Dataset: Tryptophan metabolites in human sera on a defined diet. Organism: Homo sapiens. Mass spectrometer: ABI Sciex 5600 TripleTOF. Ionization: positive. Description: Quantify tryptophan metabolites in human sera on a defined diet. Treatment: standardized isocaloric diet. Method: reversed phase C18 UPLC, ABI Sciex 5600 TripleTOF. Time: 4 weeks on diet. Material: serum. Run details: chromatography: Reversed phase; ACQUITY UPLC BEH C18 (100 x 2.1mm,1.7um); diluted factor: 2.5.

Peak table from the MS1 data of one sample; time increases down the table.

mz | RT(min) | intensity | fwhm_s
185.134 | 19.17 | 6.0e1 | 23
361.207 | 19.17 | 5.4e1 | 25
128.974 | 19.17 | 4.4e1 | 21
175.131 | 19.17 | 4.2e1 | 30
147.129 | 19.17 | 4.1e1 | 25
113.044 | 19.17 | 3.5e1 | 21
245.107 | 19.17 | 3.1e1 | 23
170.110 | 19.21 | 4.1e1 | 14
182.981 | 19.24 | 6.3e1 | 18
273.196 | 19.24 | 5.5e1 | 44
56.015 | 19.24 | 4.1e1 | 122
197.098 | 19.24 | 3.9e1 | 23
81.058 | 19.24 | 3.7e1 | 25
138.993 | 19.32 | 4.1e1 | 25
182.002 | 19.40 | 5.0e1 | 30
279.124 | 19.44 | 5.6e1 | 28
188.072 | 19.44 | 3.7e1 | 16
72.993 | 19.44 | 2.2e1 | 21
85.000 | 19.51 | 2.9e1 | 30
144.994 | 19.55 | 4.7e1 | 18
220.202 | 19.59 | 4.7e1 | 21
157.099 | 19.59 | 3.8e1 | 25
69.015 | 19.59 | 3.1e1 | 21
68.003 | 19.59 | 2.9e1 | 28
60.084 | 19.59 | 2.4e1 | 21
221.177 | 19.67 | 2.8e1 | 18
70.069 | 19.67 | 2.2e1 | 18
158.017 | 19.70 | 4.6e2 | 21
277.249 | 19.70 | 4.1e2 | 14
111.975 | 19.70 | 2.8e2 | 16
132.972 | 19.70 | 2.3e2 | 25
187.078 | 19.70 | 2.2e2 | 11
160.975 | 19.70 | 1.9e2 | 23
101.948 | 19.70 | 1.8e2 | 18
91.060 | 19.70 | 1.5e2 | 16
132.076 | 19.70 | 9.2e1 | 21
105.943 | 19.70 | 9.2e1 | 9
116.936 | 19.70 | 8.6e1 | 18
112.085 | 19.70 | 5.6e1 | 14
133.941 | 19.74 | 8.4e1 | 18
